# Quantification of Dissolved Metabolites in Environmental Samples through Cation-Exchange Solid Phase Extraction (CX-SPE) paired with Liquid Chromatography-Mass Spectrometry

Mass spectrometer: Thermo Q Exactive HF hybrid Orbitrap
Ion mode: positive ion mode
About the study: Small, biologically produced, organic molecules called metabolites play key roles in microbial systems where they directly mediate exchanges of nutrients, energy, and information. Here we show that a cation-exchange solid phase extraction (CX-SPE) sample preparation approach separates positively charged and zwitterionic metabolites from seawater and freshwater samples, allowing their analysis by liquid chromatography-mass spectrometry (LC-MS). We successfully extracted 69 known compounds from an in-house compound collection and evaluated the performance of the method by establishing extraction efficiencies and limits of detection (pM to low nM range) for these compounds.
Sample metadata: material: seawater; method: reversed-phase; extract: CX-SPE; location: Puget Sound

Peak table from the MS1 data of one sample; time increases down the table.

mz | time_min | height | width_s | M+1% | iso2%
94.546 | 7.41 | 1.2e5 | 19 | - | -
219.102 | 7.43 | 2.0e5 | 4 | 16 | -
130.534 | 7.44 | 1.0e5 | 89 | - | -
422.197 | 7.45 | 9.3e4 | 7 | 30 | -
188.564 | 7.46 | 3.9e5 | 5 | - | -
249.112 | 7.46 | 8.9e4 | 4 | - | -
232.170 | 7.46 | 6.7e4 | 4 | - | -
198.176 | 7.47 | 1.5e5 | 1 | - | -
231.077 | 7.47 | 1.4e5 | 3 | - | -
143.011 | 7.47 | 2.6e5 | 132 | - | -
350.175 | 7.47 | 2.0e5 | 6 | - | -
223.097 | 7.47 | 1.8e5 | 3 | - | -
183.079 | 7.47 | 1.3e5 | 3 | - | -
283.097 | 7.47 | 8.5e4 | 3 | - | -
94.547 | 7.48 | 7.7e4 | 17 | - | -
102.533 | 7.48 | 4.4e5 | 74 | 7 | -
123.046 | 7.48 | 2.1e5 | 85 | - | -
143.061 | 7.48 | 1.3e5 | 15 | - | -
122.097 | 7.48 | 1.2e5 | 184 | - | -
111.021 | 7.49 | 4.4e5 | 17 | - | -
218.152 | 7.49 | 3.9e5 | 3 | 13 | -
391.332 | 7.49 | 3.4e5 | 2 | 26 | -
179.102 | 7.49 | 2.3e5 | 3 | 19 | -
197.167 | 7.49 | 1.4e5 | 4 | - | -
123.545 | 7.49 | 9.8e4 | 52 | - | -
271.079 | 7.49 | 7.5e4 | 3 | - | -
162.985 | 7.49 | 7.1e4 | 73 | - | -
212.033 | 7.49 | 6.7e4 | 51 | - | -
295.275 | 7.49 | 6.5e4 | 3 | - | -
259.178 | 7.49 | 2.6e5 | 4 | 20 | -
237.196 | 7.49 | 6.9e4 | 2 | - | -
288.939 | 7.49 | 6.7e4 | 136 | - | -
192.062 | 7.50 | 1.3e5 | 119 | - | -
158.981 | 7.50 | 1.3e5 | 164 | - | -
199.615 | 7.50 | 1.1e5 | 3 | - | -
125.082 | 7.50 | 8.0e4 | 84 | - | -
181.048 | 7.50 | 1.0e5 | 44 | - | -
95.044 | 7.51 | 1.5e5 | 118 | - | -
114.559 | 7.51 | 6.3e4 | 38 | - | -
103.032 | 7.52 | 2.4e5 | 130 | 12 | -
